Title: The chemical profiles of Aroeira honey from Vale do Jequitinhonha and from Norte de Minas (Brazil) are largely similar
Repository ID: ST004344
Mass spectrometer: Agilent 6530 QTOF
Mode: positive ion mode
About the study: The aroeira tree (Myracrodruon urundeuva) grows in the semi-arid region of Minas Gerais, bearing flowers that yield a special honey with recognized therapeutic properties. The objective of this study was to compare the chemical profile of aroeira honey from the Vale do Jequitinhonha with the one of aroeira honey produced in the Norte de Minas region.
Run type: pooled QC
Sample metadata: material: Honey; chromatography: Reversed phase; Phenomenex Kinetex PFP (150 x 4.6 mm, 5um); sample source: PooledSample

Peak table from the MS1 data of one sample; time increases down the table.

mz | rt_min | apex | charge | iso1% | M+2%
114.066 | 6.49 | 1.2e3 | - | - | -
309.125 | 6.49 | 1.2e3 | - | - | -
146.096 | 6.49 | 1.1e3 | - | - | -
108.081 | 6.49 | 1.1e3 | - | - | -
297.239 | 6.49 | 1.1e3 | - | - | -
265.026 | 6.50 | 1.2e3 | - | - | -
232.134 | 6.51 | 4.5e3 | - | - | -
353.129 | 6.51 | 1.4e3 | - | - | -
333.107 | 6.51 | 1.3e3 | - | - | -
312.232 | 6.51 | 1.2e3 | - | - | -
412.219 | 6.51 | 1.2e3 | - | - | -
652.246 | 6.52 | 2.5e3 | 1 | 28 | -
132.102 | 6.52 | 1.7e3 | - | - | -
220.097 | 6.52 | 1.6e3 | - | - | -
209.097 | 6.52 | 1.1e3 | - | - | -
315.156 | 6.52 | 1.1e3 | - | - | -
412.092 | 6.53 | 1.7e3 | 1 | 33 | -
250.107 | 6.53 | 1.5e3 | - | - | -
331.145 | 6.53 | 1.5e3 | - | - | -
206.081 | 6.53 | 1.2e3 | - | - | -
473.127 | 6.54 | 2.6e3 | 1 | 26 | -
293.177 | 6.54 | 1.5e3 | - | - | -
404.061 | 6.54 | 1.3e3 | - | - | -
274.108 | 6.55 | 2.1e3 | - | - | -
218.081 | 6.55 | 1.8e3 | - | - | -
202.086 | 6.55 | 1.7e3 | - | - | -
448.084 | 6.55 | 1.2e3 | - | - | -
464.063 | 6.55 | 4.0e3 | 1 | 19 | -
145.050 | 6.55 | 1.8e3 | - | - | -
234.148 | 6.55 | 1.3e3 | - | - | -
314.098 | 6.55 | 1.3e3 | - | - | -
232.096 | 6.55 | 1.2e3 | - | - | -
141.959 | 6.55 | 1.1e3 | - | - | -
546.154 | 6.55 | 1.0e3 | - | - | -
162.091 | 6.56 | 4.3e3 | 1 | 20 | -
699.233 | 6.56 | 3.5e3 | - | - | -
402.063 | 6.56 | 2.3e3 | - | - | -
217.104 | 6.57 | 2.7e3 | - | - | -
276.055 | 6.57 | 2.1e3 | - | - | -
418.037 | 6.57 | 1.9e3 | - | - | -
309.121 | 6.57 | 1.3e3 | - | - | -
710.193 | 6.57 | 1.3e3 | 1 | 65 | -
753.148 | 6.57 | 1.2e3 | - | - | -
420.033 | 6.57 | 1.1e3 | - | - | -
386.085 | 6.57 | 1.1e3 | - | - | -
313.136 | 6.58 | 4.6e3 | 1 | 24 | -
715.197 | 6.58 | 1.8e3 | - | - | -
546.145 | 6.58 | 1.5e3 | - | - | -
721.213 | 6.58 | 1.4e3 | - | - | -
247.118 | 6.58 | 1.1e3 | - | - | -
486.045 | 6.58 | 1.1e3 | - | - | -
127.039 | 6.59 | 4.1e3 | - | - | -
144.080 | 6.59 | 2.6e3 | - | - | -
244.098 | 6.59 | 2.1e3 | - | - | -
150.092 | 6.59 | 1.8e3 | - | - | -
164.986 | 6.59 | 1.8e3 | - | - | -
228.101 | 6.59 | 1.3e3 | - | - | -
480.035 | 6.59 | 1.3e3 | - | - | -
110.955 | 6.59 | 1.1e3 | - | - | -
709.190 | 6.60 | 2.7e3 | - | - | -
143.059 | 6.60 | 2.0e3 | - | - | -
388.079 | 6.60 | 1.5e3 | - | - | -
298.128 | 6.60 | 1.3e3 | - | - | -
373.108 | 6.60 | 1.1e3 | - | - | -
501.159 | 6.60 | 2.5e3 | 1 | 34 | -
382.059 | 6.60 | 2.5e3 | - | - | -
222.113 | 6.60 | 1.9e3 | - | - | -
266.130 | 6.60 | 1.7e3 | - | - | -
731.170 | 6.60 | 1.6e3 | 1 | 46 | -
190.086 | 6.60 | 1.5e3 | - | - | -
677.242 | 6.60 | 1.2e3 | 1 | 68 | -
174.091 | 6.60 | 1.2e3 | - | - | -
196.130 | 6.60 | 1.1e3 | - | - | -
294.125 | 6.61 | 3.0e3 | - | - | -
855.270 | 6.61 | 1.5e3 | 1 | 58 | -
243.937 | 6.61 | 1.0e3 | - | - | -
332.110 | 6.62 | 3.9e3 | 1 | 37 | -
264.055 | 6.62 | 1.7e3 | - | - | -
268.119 | 6.62 | 1.7e3 | - | - | -
247.115 | 6.62 | 1.6e3 | - | - | -
230.079 | 6.62 | 1.5e3 | - | - | -
700.234 | 6.62 | 1.4e3 | - | - | -
679.232 | 6.62 | 1.4e3 | 1 | 41 | -
299.116 | 6.62 | 1.2e3 | - | - | -
753.159 | 6.62 | 1.1e3 | - | - | -
302.010 | 6.63 | 4.4e3 | 1 | 22 | -
529.153 | 6.63 | 2.6e3 | 1 | 32 | -
405.175 | 6.63 | 2.0e3 | - | - | -
117.057 | 6.63 | 1.6e3 | - | - | -
391.284 | 6.63 | 1.5e3 | - | - | -
331.101 | 6.63 | 1.3e3 | - | - | -
387.164 | 6.63 | 1.3e3 | - | - | -
520.205 | 6.64 | 3.9e3 | - | - | -
528.145 | 6.64 | 2.7e3 | - | - | -
701.213 | 6.64 | 2.5e3 | 1 | 42 | -
368.096 | 6.64 | 1.9e3 | - | - | -
467.088 | 6.64 | 1.8e3 | - | - | -
499.167 | 6.64 | 1.6e3 | - | - | -
250.039 | 6.64 | 1.6e3 | - | - | -
554.147 | 6.64 | 1.2e3 | - | - | -
234.062 | 6.64 | 1.2e3 | - | - | -
547.136 | 6.64 | 1.2e3 | - | - | -
453.099 | 6.64 | 1.2e3 | - | - | -
407.067 | 6.64 | 1.1e3 | - | - | -
544.112 | 6.64 | 1.1e3 | - | - | -
734.186 | 6.64 | 1.1e3 | - | - | -
421.060 | 6.64 | 1.1e3 | - | - | -
188.068 | 6.65 | 3.8e3 | - | - | -
150.062 | 6.65 | 3.4e3 | - | - | -
353.133 | 6.65 | 3.2e3 | - | - | -
385.085 | 6.65 | 2.7e3 | 1 | 33 | 38
515.185 | 6.65 | 2.2e3 | 1 | 39 | 63
518.211 | 6.65 | 2.1e3 | - | - | -
553.148 | 6.65 | 2.0e3 | 1 | 39 | -
539.157 | 6.65 | 1.7e3 | - | - | -
550.164 | 6.65 | 1.4e3 | - | - | -
317.982 | 6.65 | 1.3e3 | - | - | -
556.175 | 6.65 | 1.3e3 | - | - | -
257.981 | 6.65 | 1.3e3 | - | - | -
122.113 | 6.65 | 1.2e3 | - | - | -
542.183 | 6.65 | 1.1e3 | - | - | -
375.127 | 6.65 | 1.1e3 | - | - | -
367.098 | 6.65 | 3.9e3 | - | - | -
236.110 | 6.65 | 2.0e3 | - | - | -
106.047 | 6.65 | 1.8e3 | - | - | -
391.095 | 6.65 | 1.7e3 | - | - | -
101.039 | 6.65 | 1.4e3 | - | - | -
299.113 | 6.65 | 1.4e3 | - | - | -
112.040 | 6.65 | 1.2e3 | - | - | -
266.009 | 6.65 | 1.1e3 | - | - | -
451.111 | 6.65 | 1.1e3 | - | - | -
286.033 | 6.65 | 1.1e3 | - | - | -
108.081 | 6.65 | 1.1e3 | - | - | -
365.106 | 6.66 | 2.3e3 | - | - | -
339.104 | 6.66 | 2.0e3 | - | - | -
392.096 | 6.66 | 1.3e3 | - | - | -
493.204 | 6.66 | 1.1e3 | - | - | -
167.034 | 6.67 | 1.3e3 | - | - | -
205.034 | 6.67 | 1.2e3 | - | - | -
133.056 | 6.68 | 1.1e3 | - | - | -
160.110 | 6.69 | 1.1e3 | - | - | -
312.183 | 6.70 | 1.5e3 | - | - | -
156.078 | 6.70 | 1.3e3 | - | - | -
321.141 | 6.71 | 2.8e3 | - | - | -
274.113 | 6.71 | 1.2e3 | - | - | -
152.981 | 6.71 | 1.3e3 | - | - | -
279.161 | 6.71 | 1.3e3 | - | - | -
454.174 | 6.71 | 1.2e3 | - | - | -
311.074 | 6.72 | 3.0e3 | - | - | -
136.074 | 6.73 | 1.3e3 | - | - | -
121.028 | 6.74 | 1.8e3 | - | - | -
529.201 | 6.74 | 1.6e3 | - | - | -
219.075 | 6.74 | 1.5e3 | - | - | -
201.064 | 6.74 | 1.2e3 | - | - | -
152.979 | 6.74 | 1.1e3 | - | - | -
184.097 | 6.75 | 1.6e3 | - | - | -
220.119 | 6.76 | 4.8e3 | 1 | 19 | -
202.107 | 6.76 | 2.2e3 | - | - | -
156.137 | 6.76 | 1.3e3 | - | - | -
315.160 | 6.76 | 1.1e3 | - | - | -
393.202 | 6.78 | 1.9e3 | - | - | -
114.066 | 6.78 | 1.4e3 | - | - | -
141.002 | 6.80 | 2.3e3 | - | - | -
178.119 | 6.80 | 1.2e3 | - | - | -
446.202 | 6.81 | 4.4e3 | - | - | -
354.154 | 6.81 | 2.3e3 | - | - | -
170.996 | 6.82 | 1.1e3 | - | - | -
162.131 | 6.82 | 1.7e3 | - | - | -
152.980 | 6.82 | 1.2e3 | - | - | -
322.129 | 6.82 | 1.1e3 | - | - | -
134.097 | 6.83 | 3.1e3 | - | - | -
218.931 | 6.83 | 1.1e3 | - | - | -
128.951 | 6.84 | 2.1e3 | - | - | -
175.919 | 6.84 | 1.4e3 | - | - | -
309.125 | 6.84 | 1.3e3 | - | - | -
330.144 | 6.85 | 1.9e3 | - | - | -
121.029 | 6.85 | 1.6e3 | - | - | -
315.154 | 6.85 | 1.4e3 | - | - | -
365.110 | 6.85 | 1.3e3 | - | - | -
156.076 | 6.86 | 2.5e3 | - | - | -
274.118 | 6.86 | 2.4e3 | 1 | 28 | -
138.963 | 6.86 | 1.8e3 | - | - | -
342.108 | 6.86 | 1.8e3 | - | - | -
125.023 | 6.86 | 1.8e3 | - | - | -
256.110 | 6.86 | 1.7e3 | - | - | -
129.105 | 6.86 | 1.2e3 | - | - | -
230.130 | 6.87 | 2.6e3 | - | - | -
414.269 | 6.87 | 1.2e3 | - | - | -
231.084 | 6.87 | 1.2e3 | - | - | -
149.059 | 6.87 | 1.5e3 | - | - | -
131.070 | 6.87 | 1.2e3 | - | - | -
501.157 | 6.88 | 2.1e3 | - | - | -
140.954 | 6.88 | 1.8e3 | - | - | -
227.126 | 6.88 | 1.3e3 | - | - | -
148.075 | 6.88 | 1.2e3 | - | - | -
132.044 | 6.89 | 3.5e3 | - | - | -
191.117 | 6.89 | 3.4e3 | - | - | -
221.092 | 6.90 | 2.6e3 | - | - | -
173.106 | 6.90 | 2.2e3 | - | - | -
262.109 | 6.90 | 1.5e3 | - | - | -
150.111 | 6.90 | 1.4e3 | - | - | -
315.159 | 6.90 | 1.2e3 | - | - | -
188.070 | 6.91 | 2.3e3 | - | - | -
205.097 | 6.91 | 2.2e3 | - | - | -
234.149 | 6.91 | 1.9e3 | - | - | -
120.044 | 6.91 | 1.2e3 | - | - | -
247.108 | 6.92 | 2.0e3 | - | - | -
234.113 | 6.92 | 1.6e3 | - | - | -
389.132 | 6.92 | 1.5e3 | - | - | -
230.081 | 6.92 | 1.3e3 | - | - | -
248.126 | 6.92 | 1.3e3 | - | - | -
255.269 | 6.92 | 1.2e3 | - | - | -
243.119 | 6.92 | 1.2e3 | - | - | -
262.140 | 6.92 | 1.1e3 | - | - | -
309.122 | 6.92 | 1.1e3 | - | - | -
129.101 | 6.92 | 1.1e3 | - | - | -
529.155 | 6.92 | 1.1e3 | - | - | -
146.060 | 6.92 | 2.5e3 | - | - | -
281.122 | 6.92 | 2.0e3 | - | - | -
192.065 | 6.92 | 1.9e3 | - | - | -
118.065 | 6.92 | 1.7e3 | - | - | -
144.101 | 6.92 | 1.3e3 | - | - | -
339.157 | 6.92 | 1.2e3 | - | - | -
148.040 | 6.92 | 1.1e3 | - | - | -
233.136 | 6.92 | 1.1e3 | - | - | -
298.129 | 6.93 | 4.2e3 | - | - | -
174.055 | 6.93 | 1.6e3 | - | - | -
193.930 | 6.93 | 1.5e3 | - | - | -
102.944 | 6.93 | 1.3e3 | - | - | -
152.979 | 6.93 | 1.1e3 | - | - | -
185.110 | 6.94 | 1.4e3 | - | - | -
441.801 | 6.94 | 1.2e3 | - | - | -
158.060 | 6.95 | 4.1e3 | - | - | -
177.100 | 6.95 | 1.3e3 | - | - | -
218.112 | 6.95 | 1.1e3 | - | - | -
311.074 | 6.96 | 3.3e3 | - | - | -
365.105 | 6.96 | 1.4e3 | - | - | -
341.119 | 6.97 | 1.6e3 | - | - | -
134.893 | 6.98 | 1.9e3 | - | - | -
349.179 | 6.98 | 1.7e3 | - | - | -
141.958 | 6.98 | 1.3e3 | - | - | -
111.044 | 6.98 | 1.2e3 | - | - | -
543.181 | 6.98 | 1.5e3 | - | - | -
137.964 | 6.98 | 1.4e3 | - | - | -
250.107 | 6.98 | 1.4e3 | - | - | -
294.134 | 6.99 | 2.0e3 | 1 | 29 | -
223.065 | 6.99 | 1.1e3 | - | - | -
116.931 | 7.00 | 1.4e3 | - | - | -
149.053 | 7.01 | 1.6e3 | - | - | -
121.029 | 7.02 | 2.6e3 | - | - | -
116.071 | 7.02 | 1.4e3 | - | - | -
204.061 | 7.03 | 1.1e3 | - | - | -
315.157 | 7.03 | 1.3e3 | - | - | -
227.127 | 7.04 | 1.7e3 | - | - | -
176.090 | 7.05 | 1.1e3 | - | - | -
105.034 | 7.05 | 1.0e3 | - | - | -
326.161 | 7.06 | 1.4e3 | - | - | -
308.146 | 7.06 | 1.1e3 | - | - | -
206.117 | 7.07 | 1.6e3 | - | - | -
204.102 | 7.07 | 1.1e3 | - | - | -
150.112 | 7.08 | 1.9e3 | - | - | -
110.070 | 7.08 | 1.5e3 | - | - | -
149.058 | 7.08 | 1.4e3 | - | - | -
176.071 | 7.08 | 1.3e3 | - | - | -
134.941 | 7.08 | 1.1e3 | - | - | -
218.111 | 7.08 | 1.0e3 | - | - | -
112.955 | 7.09 | 1.5e3 | - | - | -
367.151 | 7.09 | 1.1e3 | - | - | -
162.131 | 7.09 | 1.1e3 | - | - | -
113.964 | 7.10 | 1.9e3 | - | - | -
260.091 | 7.10 | 1.8e3 | - | - | -
136.074 | 7.10 | 1.5e3 | - | - | -
139.040 | 7.10 | 1.4e3 | - | - | -
154.976 | 7.10 | 1.1e3 | - | - | -
233.137 | 7.12 | 1.6e3 | - | - | -
490.194 | 7.12 | 1.1e3 | - | - | -
447.206 | 7.12 | 1.1e3 | - | - | -
289.156 | 7.13 | 3.7e3 | - | - | -
316.992 | 7.13 | 1.1e3 | - | - | -
329.143 | 7.14 | 1.8e3 | - | - | -
255.269 | 7.14 | 1.2e3 | - | - | -
114.066 | 7.14 | 1.2e3 | - | - | -
279.160 | 7.14 | 1.1e3 | - | - | -
303.139 | 7.14 | 1.1e3 | - | - | -
161.061 | 7.14 | 1.4e3 | - | - | -
261.130 | 7.14 | 1.1e3 | - | - | -
243.120 | 7.15 | 2.1e3 | - | - | -
501.157 | 7.15 | 1.5e3 | - | - | -
122.968 | 7.15 | 1.5e3 | - | - | -
107.049 | 7.16 | 3.0e3 | - | - | -
309.095 | 7.16 | 2.1e3 | - | - | -
512.374 | 7.17 | 1.5e3 | - | - | -
145.078 | 7.17 | 1.2e3 | - | - | -
350.139 | 7.17 | 1.2e3 | - | - | -
446.202 | 7.18 | 3.0e3 | - | - | -
123.100 | 7.18 | 2.0e3 | - | - | -
170.996 | 7.18 | 1.3e3 | - | - | -
135.044 | 7.18 | 1.2e3 | - | - | -
306.131 | 7.18 | 1.1e3 | - | - | -
276.123 | 7.19 | 3.6e3 | 1 | 30 | -
311.135 | 7.19 | 2.0e3 | - | - | -
134.096 | 7.19 | 1.8e3 | - | - | -
231.084 | 7.19 | 1.3e3 | - | - | -
223.065 | 7.19 | 1.1e3 | - | - | -
428.192 | 7.19 | 1.0e3 | - | - | -
484.254 | 7.19 | 1.8e3 | 1 | 30 | -
175.919 | 7.19 | 1.6e3 | - | - | -
116.933 | 7.20 | 1.3e3 | - | - | -
218.931 | 7.21 | 1.2e3 | - | - | -
365.110 | 7.22 | 1.4e3 | - | - | -
127.040 | 7.22 | 1.4e3 | - | - | -
273.095 | 7.22 | 1.1e3 | - | - | -
173.107 | 7.23 | 3.2e3 | - | - | -
391.185 | 7.24 | 1.9e3 | 1 | 26 | -
339.105 | 7.24 | 1.8e3 | - | - | -
248.128 | 7.24 | 1.6e3 | - | - | -
193.927 | 7.24 | 1.1e3 | - | - | -
120.954 | 7.25 | 2.2e3 | - | - | -
126.965 | 7.25 | 1.2e3 | - | - | -
142.949 | 7.25 | 1.1e3 | - | - | -
110.975 | 7.25 | 2.2e3 | - | - | -
109.102 | 7.25 | 1.3e3 | - | - | -
412.161 | 7.25 | 1.2e3 | - | - | -
289.098 | 7.26 | 1.7e3 | - | - | -
192.102 | 7.27 | 2.2e3 | - | - | -
309.123 | 7.27 | 1.5e3 | - | - | -
309.058 | 7.28 | 4.0e3 | 1 | 24 | -
133.052 | 7.28 | 2.2e3 | - | - | -
108.081 | 7.28 | 1.2e3 | - | - | -
428.183 | 7.28 | 1.1e3 | - | - | -
186.149 | 7.29 | 4.8e3 | - | - | -
265.025 | 7.29 | 1.5e3 | - | - | -
398.144 | 7.29 | 1.1e3 | - | - | -
124.039 | 7.29 | 1.0e3 | - | - | -
128.143 | 7.30 | 2.8e3 | - | - | -
180.087 | 7.30 | 1.4e3 | - | - | -
166.086 | 7.30 | 1.3e3 | - | - | -
146.096 | 7.30 | 1.2e3 | - | - | -
149.059 | 7.30 | 2.0e3 | - | - | -
501.159 | 7.30 | 1.5e3 | - | - | -
338.341 | 7.30 | 1.2e3 | - | - | -
329.171 | 7.30 | 1.2e3 | - | - | -
105.034 | 7.30 | 1.1e3 | - | - | -
233.134 | 7.30 | 1.1e3 | - | - | -
154.086 | 7.31 | 2.8e3 | - | - | -
160.076 | 7.32 | 4.5e3 | - | - | -
268.143 | 7.32 | 1.7e3 | - | - | -
156.138 | 7.32 | 1.6e3 | - | - | -
297.243 | 7.32 | 1.2e3 | - | - | -
200.092 | 7.33 | 1.4e3 | - | - | -
383.144 | 7.33 | 1.2e3 | - | - | -
292.119 | 7.33 | 1.1e3 | - | - | -
208.133 | 7.34 | 3.0e3 | - | - | -
191.118 | 7.34 | 2.0e3 | - | - | -
135.044 | 7.34 | 1.2e3 | - | - | -
286.154 | 7.34 | 1.2e3 | - | - | -
181.098 | 7.34 | 1.2e3 | - | - | -
222.074 | 7.34 | 1.1e3 | - | - | -
101.039 | 7.35 | 3.9e3 | - | - | -
240.942 | 7.35 | 3.3e3 | - | - | -
190.087 | 7.35 | 2.4e3 | - | - | -
109.045 | 7.36 | 3.0e3 | - | - | -
117.058 | 7.36 | 2.9e3 | - | - | -
142.087 | 7.36 | 1.9e3 | - | - | -
222.023 | 7.36 | 1.8e3 | - | - | -
137.062 | 7.36 | 1.4e3 | - | - | -
441.801 | 7.36 | 1.3e3 | - | - | -
129.101 | 7.36 | 1.3e3 | - | - | -
167.049 | 7.36 | 3.7e3 | - | - | -
111.060 | 7.36 | 2.6e3 | - | - | -
123.060 | 7.36 | 2.1e3 | - | - | -
258.171 | 7.36 | 1.9e3 | - | - | -
123.097 | 7.36 | 1.3e3 | - | - | -
241.146 | 7.36 | 1.2e3 | - | - | -
279.156 | 7.36 | 1.2e3 | - | - | -
228.041 | 7.36 | 1.0e3 | - | - | -
167.051 | 7.37 | 3.2e3 | - | - | -
389.179 | 7.37 | 2.0e3 | - | - | -
365.105 | 7.37 | 1.3e3 | - | - | -
223.132 | 7.38 | 1.6e3 | - | - | -
248.126 | 7.38 | 1.5e3 | - | - | -
174.150 | 7.38 | 1.1e3 | - | - | -
316.997 | 7.39 | 1.1e3 | - | - | -
467.200 | 7.40 | 1.5e3 | 1 | 30 | -
123.116 | 7.41 | 2.0e3 | - | - | -
130.093 | 7.41 | 1.2e3 | - | - | -
509.178 | 7.41 | 1.1e3 | - | - | -
145.078 | 7.41 | 1.9e3 | - | - | -
152.980 | 7.41 | 1.7e3 | - | - | -
173.107 | 7.41 | 1.2e3 | - | - | -
258.169 | 7.42 | 2.3e3 | - | - | -
334.140 | 7.42 | 1.9e3 | - | - | -
105.037 | 7.42 | 1.1e3 | - | - | -
305.114 | 7.43 | 1.5e3 | - | - | -
133.065 | 7.43 | 1.5e3 | - | - | -
233.137 | 7.43 | 1.1e3 | - | - | -
131.070 | 7.43 | 1.1e3 | - | - | -
185.110 | 7.44 | 1.9e3 | - | - | -
154.975 | 7.44 | 1.2e3 | - | - | -
310.093 | 7.45 | 1.9e3 | - | - | -
